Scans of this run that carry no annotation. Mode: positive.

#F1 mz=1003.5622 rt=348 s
- 70-100%: 1003.5599
- 30-70%: 551.3011; 609.3431; 493.2600
- 10-30%: 533.2910; 475.2510
- 0-10%: 591.3238; 156.1520; 346.0765; 692.1912; 230.2753; 807.7057; 789.3282; 831.2042; 948.6973; 468.4420; 93.0447; 56.0830; 271.0268; 88.9000; 330.1709

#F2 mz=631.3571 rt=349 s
- 70-100%: 156.1013
- 10-30%: 595.3300
- 0-10%: 154.8501; 441.1770; 110.0025; 299.0880; 234.0066; 149.1907; 411.9779; 265.0281; 69.8869; 175.9472; 63.9320; 190.1629; 100.9103; 533.3585; 52.9217

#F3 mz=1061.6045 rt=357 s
- 70-100%: 1061.6023
- 10-30%: 551.2993; 493.2608; 533.2918; 609.3412; 591.3300
- 0-10%: 199.0570; 274.8900; 161.9650; 808.3211; 152.0308; 646.0718; 236.8574; 839.0432; 213.1178; 468.2949; 419.7170; 147.0714

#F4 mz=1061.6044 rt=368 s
- 70-100%: 1061.6023
- 30-70%: 551.3010
- 10-30%: 609.3417; 493.2607; 533.2902; 591.3307
- 0-10%: 552.3081; 475.2468; 494.2544; 667.3741; 534.2859; 76.0478; 823.5554; 592.3236; 413.8887; 563.2180; 76.0158; 1005.7723; 275.2135; 221.0397; 494.1219; 192.0814; 185.9232; 66.8937; 428.7356; 264.1432; 67.0826

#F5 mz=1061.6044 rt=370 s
- 70-100%: 1061.6018
- 30-70%: 551.3007; 609.3441
- 10-30%: 533.2924; 493.2582; 667.3822; 591.3300
- 0-10%: 475.2455; 552.3049; 534.2940; 290.0466; 610.3390; 73.9184; 590.3214; 461.1374; 426.8722; 290.0172; 298.9314; 156.9520; 989.4645; 58.0823; 246.1518; 209.9384; 717.4667; 50.0165; 70.0870

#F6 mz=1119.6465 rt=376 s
- 70-100%: 1119.6458
- 10-30%: 551.2990; 609.3409; 533.2871; 591.3278
- 0-10%: 430.2714; 1072.1422; 87.8853; 69.0940; 109.1355; 243.7607; 354.0777; 86.0233; 50.9172

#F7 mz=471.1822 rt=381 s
- 70-100%: 281.0986; 299.1078
- 30-70%: 367.1347; 385.1478; 213.0730; 195.0620
- 10-30%: 195.0998; 360.1425
- 0-10%: 139.0747; 247.1340; 226.2582; 125.0963; 165.0915; 400.1817; 68.8959; 123.0408; 59.9123; 392.1305; 98.0611; 268.0221; 296.0227

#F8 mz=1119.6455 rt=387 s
- 70-100%: 1119.6428
- 30-70%: 551.3016; 609.3434
- 10-30%: 591.3333; 533.2889; 493.2611; 552.3107
- 0-10%: 667.3774; 610.3397; 592.3329; 649.3669; 475.2475; 534.2977; 668.3869; 575.9104; 504.4066; 1004.1941; 69.9013; 432.8390; 1018.9681; 1026.7156; 295.7190; 421.9680; 62.8911; 347.6546; 233.9432

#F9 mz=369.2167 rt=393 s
- 70-100%: 172.0393; 269.1405; 220.1661
- 0-10%: 327.0788; 237.1107; 107.0850; 109.1012; 190.0506; 111.0806; 243.1367; 193.0867; 179.1045; 337.1599; 311.2046; 150.8419; 198.1338; 177.0902; 76.9238; 63.8993; 55.9469; 62.0594

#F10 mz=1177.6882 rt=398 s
- 70-100%: 1177.6873
- 10-30%: 609.3438; 551.3049; 591.3257; 667.3776
- 0-10%: 363.7427; 899.5829; 1042.2598; 649.3713; 811.1087; 136.1626; 1018.9211; 241.7909; 449.3238; 949.9257; 590.8511; 133.9290; 416.4346; 857.2311; 140.8183; 237.7941; 918.0901; 175.1046; 422.8667; 455.6783; 140.0313; 347.9767; 76.8732

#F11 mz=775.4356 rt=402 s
- 70-100%: 775.4318
- 30-70%: 757.4254
- 10-30%: 715.3997; 697.3917
- 0-10%: 515.3033; 405.2690; 248.2000; 120.9542; 183.9268; 148.8694; 219.8567; 319.6640; 189.1247; 216.8829; 274.8136; 288.7423; 568.9790; 515.0039; 100.8911; 56.9299

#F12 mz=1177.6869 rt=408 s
- 70-100%: 1177.6838
- 30-70%: 551.3031
- 10-30%: 609.3441; 667.3779; 591.3295; 668.3772; 610.3394
- 0-10%: 552.2987; 533.2862; 493.2571; 649.3681; 725.4161; 372.0575; 391.1787; 684.8290; 74.0281; 251.0292; 592.3356; 279.9617; 321.7443; 202.0888; 92.9881; 390.7528; 734.0018; 92.0252; 227.8053; 87.1040; 187.9794

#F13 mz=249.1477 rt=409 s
- 70-100%: 249.1446
- 10-30%: 231.1366
- 0-10%: 207.1371; 189.1266; 189.0903; 151.0747; 203.1415; 137.0592; 107.0849; 121.1002; 231.1020; 125.0951; 149.0958; 231.1699; 165.0906; 213.1269; 203.1053; 185.1314; 191.1056; 95.0483; 133.1003; 147.1158; 135.0794; 207.1003; 161.0950; 109.0278; 175.0743; 175.1110

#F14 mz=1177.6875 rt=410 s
- 70-100%: 1177.6843
- 30-70%: 609.3412
- 10-30%: 551.3011; 667.3843; 591.3312; 649.3704; 552.3058
- 0-10%: 610.3424; 725.4201; 493.2597; 592.3422; 719.3344; 732.9042; 327.1992; 297.7718; 398.3427; 1097.4977; 318.3501; 434.7180; 58.0387; 116.0218; 211.1635; 80.0455

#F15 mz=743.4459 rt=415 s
- 70-100%: 743.4470
- 30-70%: 725.4348
- 10-30%: 707.4159
- 0-10%: 266.9666; 132.8433; 134.8552; 470.8202; 96.8781; 626.7173; 123.9408; 717.2258; 144.0209; 427.2330; 131.0856; 583.7238; 166.9453; 217.0632; 72.0176; 66.0643

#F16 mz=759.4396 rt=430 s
- 70-100%: 759.4389
- 30-70%: 699.4159; 741.4286
- 0-10%: 681.4090; 231.0606; 180.8039; 305.1801; 444.2180; 312.3351; 600.7654; 207.1946; 324.1191; 435.2754; 239.7500; 515.3829; 250.8857; 71.9920; 105.0700; 145.9837; 59.9288

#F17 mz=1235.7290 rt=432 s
- 70-100%: 1235.7267
- 30-70%: 667.3856; 609.3407
- 10-30%: 551.3016; 725.4115; 649.3644; 591.3259; 533.2852
- 0-10%: 726.4241; 707.4146; 521.0400; 294.7550; 951.3769; 124.9659; 597.7332; 1154.3783; 74.0109; 181.9866; 201.2310; 71.9346; 119.0242; 108.0343; 112.8708

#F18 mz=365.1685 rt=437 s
- 70-100%: 265.0797
- 30-70%: 146.9836; 125.0981; 247.0692
- 10-30%: 321.1429
- 0-10%: 125.0889; 164.9914; 203.0435; 107.0876; 146.9719; 221.0542; 141.0906; 178.1005; 202.0993; 347.1792; 107.0804; 177.0925; 220.1101; 306.9797; 305.1696; 264.9709; 235.1321; 149.0975; 135.0823

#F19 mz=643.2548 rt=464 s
- 70-100%: 367.1340; 281.0979
- 30-70%: 385.1446; 453.1699; 643.2487; 471.1812; 299.1081
- 10-30%: 539.2071; 557.2179; 195.0620; 213.0721
- 0-10%: 149.0945; 156.0587; 455.0465; 119.0249

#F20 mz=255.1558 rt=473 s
- 70-100%: 255.1549
- 0-10%: 135.1153; 227.1405; 219.1364; 237.1469; 213.1254; 237.1830; 173.0938; 107.0850; 209.1320; 109.0999; 171.1152; 195.1156; 161.0954; 152.0233; 213.0892; 213.9997; 182.1219; 201.1628; 219.1006; 158.0374; 194.1634; 188.1211; 147.9416; 165.1267; 142.0339

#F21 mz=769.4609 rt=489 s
- 70-100%: 769.4714
- 10-30%: 709.4437
- 0-10%: 628.8686; 333.1805; 653.4514; 646.6494; 673.2827; 379.2090; 117.1178; 75.0872; 245.1337; 286.3108; 232.1541; 585.8719; 404.0285; 435.4166; 305.8028; 69.0748

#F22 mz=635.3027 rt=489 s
- 70-100%: 635.2999
- 30-70%: 459.3416
- 10-30%: 563.3699
- 0-10%: 288.2632; 440.9966; 92.0996; 153.8870; 81.0706; 104.0540; 279.1205; 59.0340; 149.9890; 54.9633; 51.0607

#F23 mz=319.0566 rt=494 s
- 70-100%: 319.0562
- 30-70%: 187.0086
- 10-30%: 100.0750
- 0-10%: 188.0163; 255.1130; 301.1778; 155.0371; 301.2137; 273.1828; 217.1211; 161.0944; 290.1722; 241.2561; 259.0919; 273.1453; 259.1669; 154.0291; 173.1315; 168.0851; 152.0241; 147.1156; 113.0585; 251.1026; 107.0850; 228.8002; 193.1228; 93.0698; 314.1587

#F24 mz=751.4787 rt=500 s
- 70-100%: 751.4816
- 0-10%: 714.7062; 478.3812; 110.8919; 135.0809; 96.9783; 82.0022; 415.7220; 190.0616; 135.9499; 362.3718; 229.0873; 372.8741; 119.8559

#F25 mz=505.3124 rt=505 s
- 70-100%: 337.1273
- 10-30%: 473.2856
- 0-10%: 149.0958; 336.1204; 245.1545; 109.1010; 175.1115; 107.0858; 203.1062; 445.2531; 487.3061; 409.0546; 163.0739; 167.1075; 247.9208; 94.9033; 251.0906

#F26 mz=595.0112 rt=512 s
- 70-100%: 519.0034; 364.9911; 442.9963; 440.9987; 285.0252
- 30-70%: 363.0300; 361.0328; 517.0065; 366.9886; 270.9732; 346.9807
- 10-30%: 288.9837; 595.0121; 287.0225; 209.0178; 191.0074
- 0-10%: 348.9774; 267.0140; 405.0218; 329.0168; 481.0308; 124.9981; 169.0241; 483.0283; 249.0475; 407.0199; 304.9880; 269.0117

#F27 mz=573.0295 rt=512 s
- 70-100%: 169.0252; 124.9992
- 30-70%: 267.0017
- 10-30%: 343.0095; 245.0331
- 0-10%: 345.0063; 247.0305; 201.0072; 143.0094; 98.9833; 421.0131; 203.0035; 419.0153

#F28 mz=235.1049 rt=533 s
- 70-100%: 235.1053
- 30-70%: 151.0385
- 10-30%: 111.0531
- 0-10%: 152.0417

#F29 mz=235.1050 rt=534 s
- 70-100%: 235.1051
- 30-70%: 151.0384
- 10-30%: 111.0530
- 0-10%: 152.0416

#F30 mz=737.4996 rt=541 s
- 70-100%: 737.4991

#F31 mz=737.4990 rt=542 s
- 70-100%: 737.4987

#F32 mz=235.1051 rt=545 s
- 70-100%: 235.1051
- 30-70%: 151.0383
- 10-30%: 111.0530

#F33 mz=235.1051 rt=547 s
- 70-100%: 235.1050
- 30-70%: 151.0382
- 10-30%: 111.0529

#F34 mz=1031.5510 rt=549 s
- 70-100%: 1031.5513
- 30-70%: 1014.5454; 1013.5327
- 10-30%: 996.5098; 995.5089; 789.4225
- 0-10%: 580.7380; 799.6450; 58.0658; 91.8692; 545.0422; 439.9948; 1009.2927; 130.0700; 642.3613; 379.1105; 209.7608; 63.0878; 102.1254; 213.1859; 84.9909

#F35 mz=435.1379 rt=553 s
- 70-100%: 321.1422
- 10-30%: 146.9811; 407.1167; 115.0748; 221.0539
- 0-10%: 203.0435; 389.1057; 412.1220; 430.1346

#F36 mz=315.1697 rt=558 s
- 70-100%: 315.1698
- 30-70%: 170.0850; 154.1079
- 0-10%: 171.0886; 114.9608; 153.1017; 186.1642; 155.1115; 181.0860; 283.1140

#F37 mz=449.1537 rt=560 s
- 70-100%: 421.1324
- 30-70%: 426.1375; 444.1483
- 10-30%: 403.1214; 383.0956; 449.1542
- 0-10%: 408.1262; 365.0846; 381.0789; 385.1071; 369.0847; 419.1174; 401.1058; 287.1442; 367.1031

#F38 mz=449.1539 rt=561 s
- 70-100%: 426.1378; 421.1326; 444.1486
- 10-30%: 403.1212; 449.1538; 408.1256; 383.0955
- 0-10%: 365.0851; 257.0615; 385.1088; 445.1678; 367.0999; 401.1055

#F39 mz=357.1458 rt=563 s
- 70-100%: 357.2594; 357.1459

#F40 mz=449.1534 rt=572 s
- 70-100%: 421.1322
- 30-70%: 426.1374; 444.1484
- 10-30%: 403.1212; 383.0947
- 0-10%: 449.1520; 408.1253; 155.0097; 313.2721; 229.0315; 365.0865; 385.1085; 136.9994; 401.1059; 367.1035; 285.0927; 381.0798; 109.1001

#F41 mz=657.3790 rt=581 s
- 70-100%: 657.3783
- 30-70%: 469.2750
- 10-30%: 429.1707
- 0-10%: 285.2412; 357.1452; 148.0744; 163.1102; 297.9775; 496.3081; 222.0882; 613.3654; 193.1512; 302.2881; 557.0299; 447.2374; 109.0636; 74.9635; 154.1003; 57.9068

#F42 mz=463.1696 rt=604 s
- 70-100%: 435.1479
- 30-70%: 440.1533; 458.1640
- 10-30%: 417.1372; 463.1718
- 0-10%: 422.1412; 397.1107; 379.1001; 415.1204

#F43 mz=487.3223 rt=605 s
- 70-100%: 487.3184
- 0-10%: 429.3142; 367.2811; 469.3256; 451.3110

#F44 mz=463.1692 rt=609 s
- 70-100%: 435.1474
- 30-70%: 440.1526; 458.1634
- 10-30%: 417.1365; 463.1698
- 0-10%: 397.1106; 422.1398; 379.1005; 453.1558

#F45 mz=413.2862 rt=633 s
- 70-100%: 413.2818
- 0-10%: 395.2901; 142.9371; 367.2846; 109.1001; 95.0847

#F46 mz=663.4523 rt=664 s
- 70-100%: 663.4580
- 10-30%: 495.2649; 375.3381; 551.3213
- 0-10%: 543.3885; 600.4705; 353.1411; 614.5493; 436.3545; 144.0477; 422.1064; 152.0237; 109.9904; 363.2214; 563.2805; 173.0811; 245.9277; 323.7265; 119.9402; 91.0151; 103.1139; 216.1875

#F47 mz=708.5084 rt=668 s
- 70-100%: 495.2618; 587.4125; 607.3759
- 30-70%: 243.1127; 662.6228; 72.9542; 395.9554; 95.9853; 153.1553; 56.0869; 204.8941; 115.1390; 638.4946; 251.2116
- 10-30%: 54.9098

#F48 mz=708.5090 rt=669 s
- 70-100%: 551.3259; 495.2641
- 30-70%: 607.3888
- 0-10%: 439.2025; 663.4482

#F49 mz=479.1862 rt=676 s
- 70-100%: 474.1805
- 30-70%: 274.1218; 451.1642; 260.1064
- 10-30%: 456.1697; 261.1140; 275.1298; 316.1685; 288.1372; 191.0360; 246.0906; 479.1857
- 0-10%: 395.1175; 273.1151; 341.0710; 355.0854; 399.3062; 339.0544; 438.1571; 315.1617; 286.9881; 297.0087; 353.0697; 247.0983; 327.0541; 469.1747; 376.2122; 367.0854

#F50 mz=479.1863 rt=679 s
- 70-100%: 474.1802
- 30-70%: 274.1218; 451.1645; 260.1063
- 10-30%: 261.1140; 456.1696; 316.1689; 275.1297; 246.0905; 191.0360; 288.1374; 479.1840
- 0-10%: 395.1172; 339.0551; 341.0702; 301.0029; 315.1613; 469.1746; 355.0861; 327.0544; 247.0984; 297.0089; 273.1143; 286.9871; 282.9930; 353.0697; 219.0679; 315.0180

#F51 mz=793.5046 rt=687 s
- 70-100%: 793.4983
- 10-30%: 481.2762; 535.3195; 385.1771
- 0-10%: 313.2354; 681.5397; 139.0221; 683.7114; 159.8711; 222.8366; 131.8609; 254.7850; 765.9445; 253.2920; 135.0521; 371.0956; 64.9761; 567.6915; 744.5928; 346.9838; 145.8192; 476.8341; 131.8923; 70.9666; 122.0377; 427.7878; 71.8883

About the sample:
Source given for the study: environmental samples
Instrument: LTQ Orbitrap Elite
Material: sea spray aerosol on filter
Title: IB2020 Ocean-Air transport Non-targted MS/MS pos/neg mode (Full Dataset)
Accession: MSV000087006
